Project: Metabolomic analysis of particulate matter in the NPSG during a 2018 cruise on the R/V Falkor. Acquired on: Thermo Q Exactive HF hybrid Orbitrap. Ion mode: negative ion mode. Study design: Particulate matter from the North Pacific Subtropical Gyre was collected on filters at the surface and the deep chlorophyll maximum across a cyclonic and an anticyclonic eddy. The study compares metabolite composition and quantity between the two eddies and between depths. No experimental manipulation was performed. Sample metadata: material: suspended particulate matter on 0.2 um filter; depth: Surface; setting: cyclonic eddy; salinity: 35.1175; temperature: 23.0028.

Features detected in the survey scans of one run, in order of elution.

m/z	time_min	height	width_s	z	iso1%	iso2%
149.046	20.43	3.9e5	17	-	-	-
99.019	20.43	3.3e5	11	-	-	-
160.051	20.43	3.3e5	10	-	-	-
161.046	20.43	2.9e5	15	-	-	-
150.030	20.43	2.5e5	43	-	-	-
94.004	20.43	2.1e5	11	-	-	-
174.067	20.43	1.8e5	33	-	-	-
178.062	20.43	1.8e5	22	-	-	-
108.056	20.43	1.7e5	11	-	-	-
190.073	20.43	1.7e5	52	-	-	-
185.082	20.43	1.7e5	11	-	-	-
184.062	20.43	1.5e5	18	-	-	-
108.038	20.43	1.4e5	31	-	-	-
128.034	20.43	1.4e5	7	-	-	-
239.923	20.43	1.2e5	38	-	-	-
196.062	20.43	1.2e5	9	-	-	-
110.024	20.43	1.2e5	8	-	-	-
97.003	20.43	1.1e5	9	-	-	-
121.040	20.45	4.9e5	11	-	-	-
82.040	20.45	4.4e5	27	-	-	-
177.077	20.45	3.5e5	11	-	-	-
141.965	20.45	2.9e5	19	-	-	-
140.046	20.45	2.5e5	6	-	-	-
138.030	20.45	2.4e5	33	-	-	-
114.019	20.45	2.1e5	21	-	-	-
124.051	20.46	5.6e5	12	-	-	-
98.024	20.46	5.4e5	11	-	-	-
108.019	20.46	5.1e5	12	-	-	-
97.040	20.46	5.0e5	12	-	-	-
111.055	20.46	5.0e5	10	-	-	-
164.046	20.46	2.9e5	15	-	-	-
135.055	20.46	2.1e5	18	-	-	-
96.056	20.46	1.8e5	45	-	-	-
160.062	20.46	1.7e5	11	-	-	-
151.062	20.46	1.7e5	11	-	-	-
127.050	20.46	1.7e5	9	-	-	-
141.030	20.46	1.5e5	16	-	-	-
89.013	20.46	1.5e5	12	-	-	-
87.019	20.46	1.4e5	11	-	-	-
151.050	20.46	1.2e5	19	-	-	-
72.008	20.46	1.1e5	6	-	-	-
213.073	20.46	9.5e4	7	-	-	-
95.979	20.46	9.0e4	8	-	-	-
696.769	20.48	1.7e5	8	-	-	-
60.975	20.48	1.7e5	6	-	-	-
674.778	20.48	1.1e5	8	-	-	-
204.913	20.49	1.4e5	5	-	-	-
685.777	20.51	1.3e5	6	-	-	-
118.941	20.51	1.3e5	4	-	-	-
133.051	20.52	4.9e5	8	-	-	-
189.078	20.52	4.6e5	16	-	-	-
186.078	20.52	3.0e5	87	-	-	-
196.935	20.52	1.9e5	23	-	-	-
117.019	20.52	8.7e4	17	-	-	-
206.937	20.54	2.1e5	21	-	-	-
137.940	20.54	9.4e4	11	-	-	-
292.906	20.58	1.7e5	8	-	-	-
220.950	20.58	1.6e5	11	-	-	-
61.017	20.60	3.2e5	7	-	-	-
114.985	20.60	1.6e5	21	-	-	-
339.905	20.60	9.1e4	15	-	-	-
60.870	20.61	5.0e5	9	-	-	-
140.933	20.61	1.7e5	14	-	-	-
180.925	20.63	5.3e5	39	-	-	-
146.035	20.63	3.2e5	21	-	-	-
166.061	20.63	2.4e5	10	-	-	-
96.008	20.63	2.4e5	42	-	-	-
172.062	20.63	2.1e5	40	-	-	-
110.043	20.63	1.8e5	16	-	-	-
98.035	20.63	1.6e5	9	-	-	-
69.008	20.64	2.6e5	40	-	-	-
204.970	20.64	1.4e5	10	-	-	-
116.933	20.64	1.1e5	29	-	-	-
434.844	20.66	3.8e5	40	-	-	-
60.947	20.66	3.3e5	63	-	-	-
61.036	20.66	2.5e5	51	-	-	-
760.750	20.66	1.4e5	11	-	-	-
127.039	20.67	1.2e5	7	-	-	-
248.927	20.69	3.7e5	44	-	-	-
419.868	20.70	2.3e5	57	-	-	-
288.887	20.70	2.1e5	28	-	-	-
76.987	20.70	1.5e5	20	-	-	-
458.859	20.73	4.4e5	30	-	-	-
247.931	20.73	3.8e5	34	-	-	-
239.930	20.73	2.8e5	13	-	-	-
123.901	20.73	1.9e5	17	-	-	-
205.072	20.73	1.8e5	9	-	-	-
378.874	20.75	5.0e5	40	-	-	-
304.404	20.75	4.5e5	48	-	-	-
500.816	20.75	2.3e5	39	-	-	-
288.920	20.76	2.2e5	28	-	-	-
151.050	20.76	8.7e4	10	-	-	-
337.390	20.78	4.6e5	27	-	-	-
60.974	20.78	1.7e5	12	-	-	-
61.017	20.79	4.3e5	23	-	-	-
146.071	20.81	2.7e5	12	-	-	-
61.009	20.81	2.1e5	27	-	-	-
443.854	20.81	1.5e5	5	-	-	-
173.083	20.81	1.2e5	8	-	-	-
60.869	20.82	5.7e5	13	-	-	-
337.888	20.82	4.1e5	6	-	-	-
116.024	20.82	1.9e5	7	-	-	-
113.034	20.82	1.8e5	19	-	-	-
121.028	20.82	1.4e5	9	-	-	-
227.303	20.84	2.7e5	34	-	-	-
76.003	20.84	1.3e5	6	-	-	-
251.919	20.85	2.5e5	12	-	-	-
394.851	20.87	5.2e5	39	-	-	-
523.821	20.87	3.0e5	11	-	-	-
655.785	20.87	1.8e5	5	-	-	-
74.961	20.88	2.8e5	11	-	-	-
355.872	20.88	1.5e5	5	-	-	-
486.855	20.88	1.5e5	12	-	-	-
140.933	20.88	1.2e5	5	-	-	-
108.055	20.90	1.2e5	11	-	-	-
353.896	20.93	2.2e5	34	-	-	-
431.869	20.93	2.2e5	13	-	-	-
569.315	20.94	2.7e5	48	-	-	-
323.899	20.94	1.9e5	9	-	-	-
207.953	20.94	1.4e5	10	-	-	-
404.690	20.94	1.0e5	7	-	-	-
76.969	20.96	1.6e5	14	-	-	-
450.842	20.97	5.0e5	39	-	-	-
549.319	20.97	4.2e5	12	-	-	-
249.977	20.97	2.4e5	13	-	-	-
121.040	20.99	5.6e5	4	-	-	-
157.051	20.99	5.4e5	12	-	-	-
133.051	20.99	5.0e5	11	-	-	-
90.009	20.99	4.6e5	19	-	-	-
147.067	20.99	3.3e5	44	-	-	-
161.046	20.99	3.2e5	31	-	-	-
162.066	20.99	3.1e5	12	-	-	-
119.024	20.99	3.1e5	6	-	-	-
164.046	20.99	3.1e5	18	-	-	-
160.051	20.99	2.8e5	18	-	-	-
150.030	20.99	2.8e5	5	-	-	-
144.056	20.99	2.6e5	31	-	-	-
443.853	20.99	2.6e5	24	-	-	-
227.301	20.99	2.6e5	11	-	-	-
152.046	20.99	2.6e5	11	-	-	-
123.019	20.99	2.5e5	4	-	-	-
146.035	20.99	2.4e5	17	-	-	-
190.073	20.99	2.4e5	5	-	-	-
173.046	20.99	2.4e5	5	-	-	-
133.040	20.99	2.1e5	13	-	-	-
699.774	20.99	1.7e5	8	-	-	-
80.916	20.99	1.4e5	7	-	-	-
711.430	20.99	1.4e5	7	-	-	-
369.386	21.00	2.2e5	6	-	-	-
61.009	21.00	2.2e5	7	-	-	-
458.828	21.02	2.1e5	29	-	-	-
243.919	21.02	2.1e5	13	-	-	-
246.898	21.03	4.4e5	39	-	-	-
286.891	21.03	4.4e5	33	-	-	-
516.333	21.03	4.1e5	13	-	-	-
124.051	21.03	4.0e5	13	-	-	-
496.836	21.03	4.0e5	9	-	-	-
352.863	21.03	3.4e5	37	-	-	-
313.903	21.03	2.2e5	34	-	-	-
349.390	21.03	2.1e5	6	-	-	-
157.122	21.03	1.9e5	8	-	-	-
67.029	21.03	1.7e5	6	-	-	-
646.790	21.05	2.6e5	8	-	-	-
683.773	21.05	2.3e5	5	-	-	-
576.803	21.05	2.2e5	12	-	-	-
310.935	21.05	2.1e5	19	-	-	-
727.759	21.06	4.4e5	19	-	-	-
61.027	21.06	3.2e5	53	-	-	-
855.724	21.06	2.1e5	7	-	-	-
135.055	21.08	1.7e5	11	-	-	-
463.351	21.09	4.2e5	32	-	-	-
168.961	21.11	3.1e5	58	-	-	-
569.814	21.11	2.8e5	30	-	-	-
376.882	21.12	3.9e5	27	-	-	-
204.970	21.12	3.2e5	42	-	-	-
392.855	21.12	3.0e5	42	-	-	-
87.044	21.12	2.3e5	25	-	-	-
182.923	21.12	2.1e5	26	-	-	-
258.909	21.12	2.0e5	22	-	-	-
410.867	21.14	4.8e5	30	-	-	-
516.832	21.14	4.1e5	23	-	-	-
503.824	21.14	4.0e5	28	-	-	-
470.838	21.14	3.6e5	39	-	-	-
711.431	21.14	2.5e5	6	-	-	-
129.055	21.14	1.7e5	15	-	-	-
76.987	21.14	1.4e5	10	-	-	-
171.960	21.15	4.5e5	23	-	-	-
780.748	21.15	4.3e5	7	-	-	-
674.800	21.15	3.4e5	7	-	-	-
402.373	21.15	3.0e5	7	-	-	-
208.953	21.15	1.9e5	9	-	-	-
568.835	21.17	3.1e5	18	-	-	-
684.109	21.17	1.7e5	6	-	-	-
463.850	21.18	4.0e5	19	-	-	-
66.009	21.18	4.0e5	4	-	-	-
137.035	21.18	3.1e5	16	-	-	-
187.062	21.18	3.0e5	16	-	-	-
549.818	21.18	3.0e5	20	-	-	-
82.974	21.18	2.2e5	31	-	-	-
166.061	21.18	2.2e5	6	-	-	-
94.029	21.18	1.7e5	6	-	-	-
198.078	21.18	1.6e5	8	-	-	-
689.446	21.20	3.0e5	26	-	-	-
134.972	21.20	1.7e5	9	-	-	-
67.029	21.20	1.4e5	5	-	-	-
410.368	21.21	4.8e5	23	-	-	-
304.902	21.21	3.8e5	28	-	-	-
284.408	21.21	2.8e5	8	-	-	-
239.930	21.21	2.6e5	6	-	-	-
878.209	21.21	2.2e5	7	-	-	-
60.974	21.21	1.9e5	15	-	-	-
705.799	21.21	1.6e5	6	-	-	-
101.060	21.21	1.4e5	11	-	-	-
354.892	21.23	3.0e5	44	-	-	-
760.082	21.23	1.7e5	12	-	-	-
629.782	21.23	1.7e5	9	-	-	-
161.046	21.24	2.4e5	5	-	-	-
121.028	21.24	1.2e5	10	-	-	-
227.304	21.25	3.2e5	14	-	-	-
96.008	21.25	2.6e5	27	-	-	-
349.390	21.25	2.5e5	8	-	-	-
61.009	21.25	1.7e5	7	-	-	-
288.888	21.25	1.4e5	8	-	-	-
602.803	21.27	3.8e5	20	-	-	-
454.853	21.27	3.2e5	20	-	-	-
527.831	21.27	3.2e5	22	-	-	-
314.918	21.27	2.4e5	33	-	-	-
369.386	21.27	2.1e5	8	-	-	-
674.774	21.28	5.4e5	16	-	-	-
311.892	21.28	4.8e5	18	-	-	-
60.957	21.28	3.2e5	44	-	-	-
724.087	21.28	2.7e5	7	-	-	-
356.375	21.28	2.5e5	6	-	-	-
81.990	21.28	1.7e5	18	-	-	-
162.921	21.28	1.4e5	9	-	-	-
310.935	21.30	2.7e5	17	-	-	-
343.897	21.30	2.6e5	46	-	-	-
335.398	21.30	2.3e5	5	-	-	-
91.021	21.30	2.3e5	19	-	-	-
61.036	21.30	2.1e5	11	-	-	-
767.750	21.31	4.4e5	13	-	-	-
508.850	21.31	4.4e5	26	-	-	-
556.806	21.31	4.2e5	17	-	-	-
708.269	21.31	3.2e5	24	2	106	-
610.824	21.31	2.5e5	12	-	-	-
150.030	21.31	1.5e5	12	-	-	-
662.774	21.33	5.1e5	16	-	-	-
496.337	21.33	4.4e5	40	-	-	-
124.982	21.33	4.3e5	18	-	-	-
727.782	21.33	2.8e5	16	-	-	-
814.234	21.33	2.3e5	15	-	-	-
705.798	21.33	1.9e5	4	-	-	-
315.902	21.34	3.1e5	21	-	-	-
251.421	21.34	2.2e5	10	-	-	-
185.976	21.36	2.0e5	51	-	-	-
133.040	21.36	1.8e5	7	-	-	-
66.009	21.37	5.6e5	4	-	-	-
150.066	21.37	5.4e5	11	-	-	-
897.705	21.37	5.4e5	14	-	-	-
124.001	21.37	5.3e5	50	-	-	-
123.055	21.37	5.3e5	7	-	-	-
655.788	21.37	4.7e5	16	-	-	-
111.019	21.37	3.7e5	17	-	-	-
187.062	21.37	3.0e5	4	-	-	-
116.024	21.37	3.0e5	11	-	-	-
114.019	21.37	2.7e5	18	-	-	-
641.282	21.37	2.5e5	5	-	-	-
288.896	21.37	2.4e5	10	-	-	-
878.210	21.37	2.4e5	5	-	-	-
668.763	21.37	2.3e5	14	-	-	-
173.082	21.37	1.7e5	9	-	-	-
409.357	21.39	5.4e5	11	-	-	-
734.736	21.39	5.0e5	16	-	-	-
110.035	21.39	4.5e5	9	-	-	-
133.051	21.39	3.7e5	8	-	-	-
715.755	21.39	3.5e5	16	-	-	-
356.874	21.39	2.7e5	24	-	-	-
149.046	21.39	2.5e5	10	-	-	-
202.073	21.39	2.3e5	11	-	-	-
648.119	21.40	5.3e5	13	-	-	-
593.809	21.40	4.8e5	7	-	-	-
283.264	21.40	3.4e5	5	-	-	-
761.251	21.40	3.1e5	19	2	83	-
825.060	21.40	3.1e5	8	-	-	-
90.009	21.40	3.1e5	6	-	-	-
614.301	21.40	2.8e5	5	-	-	-
759.408	21.40	2.6e5	11	-	-	-
342.883	21.40	2.3e5	10	-	-	-
418.841	21.40	2.3e5	8	-	-	-
186.972	21.40	2.3e5	6	-	-	-
161.082	21.40	1.3e5	8	-	-	-
663.806	21.42	5.5e5	10	-	-	-
860.047	21.42	5.3e5	19	-	-	-
527.831	21.42	4.5e5	5	-	-	-
724.085	21.42	4.0e5	3	-	-	-
61.017	21.42	3.8e5	11	-	-	-
808.062	21.42	3.3e5	7	-	-	-
622.795	21.42	3.2e5	15	-	-	-
720.768	21.42	3.1e5	19	-	-	-
172.062	21.42	2.9e5	7	-	-	-
727.252	21.42	2.6e5	8	-	-	-
376.907	21.42	2.1e5	6	-	-	-
166.061	21.42	2.0e5	12	-	-	-
139.050	21.42	1.8e5	10	-	-	-
246.904	21.42	1.7e5	5	-	-	-
431.869	21.43	5.2e5	5	-	-	-
473.860	21.43	4.3e5	6	-	-	-
160.948	21.43	3.6e5	17	-	-	-
719.431	21.43	3.3e5	11	-	-	-
60.947	21.43	2.9e5	6	-	-	-
462.868	21.43	2.7e5	35	-	-	-
145.978	21.45	4.9e5	21	-	-	-
138.940	21.45	4.2e5	19	-	-	-
780.749	21.45	4.0e5	6	-	-	-
409.854	21.45	3.9e5	21	-	-	-
794.730	21.45	3.4e5	13	-	-	-
102.989	21.45	3.0e5	27	-	-	-
237.932	21.45	2.4e5	38	-	-	-
629.781	21.45	2.1e5	8	-	-	-
792.743	21.46	4.5e5	24	-	-	-
390.871	21.46	3.2e5	17	-	-	-
356.375	21.46	2.9e5	7	-	-	-
302.891	21.46	2.5e5	14	-	-	-
810.729	21.46	2.4e5	6	-	-	-
129.055	21.46	1.8e5	6	-	-	-
864.718	21.48	5.6e5	32	-	-	-
866.716	21.48	5.2e5	26	-	-	-
277.925	21.48	5.1e5	36	-	-	-
769.770	21.48	4.0e5	24	-	-	-
705.798	21.48	4.0e5	7	-	-	-
692.782	21.48	3.5e5	16	-	-	-
182.931	21.48	3.4e5	18	-	-	-
534.816	21.48	3.1e5	13	-	-	-
737.418	21.48	3.1e5	6	-	-	-
177.946	21.48	2.9e5	46	-	-	-
146.979	21.48	2.9e5	22	-	-	-
160.051	21.48	2.8e5	17	-	-	-
173.046	21.48	2.5e5	13	-	-	-
243.919	21.48	2.4e5	6	-	-	-
293.920	21.48	2.1e5	10	-	-	-
99.005	21.48	1.8e5	7	-	-	-
527.331	21.49	4.9e5	15	-	-	-
246.942	21.49	4.0e5	17	-	-	-
602.304	21.49	4.0e5	19	-	-	-
855.725	21.49	3.5e5	22	-	-	-
688.764	21.49	3.4e5	4	-	-	-
684.109	21.49	3.2e5	15	-	-	-
245.959	21.49	3.0e5	10	-	-	-
652.817	21.49	2.5e5	36	-	-	-
434.843	21.49	2.0e5	6	-	-	-
500.825	21.51	3.1e5	17	-	-	-
270.942	21.51	2.6e5	30	-	-	-
253.927	21.51	1.6e5	8	-	-	-
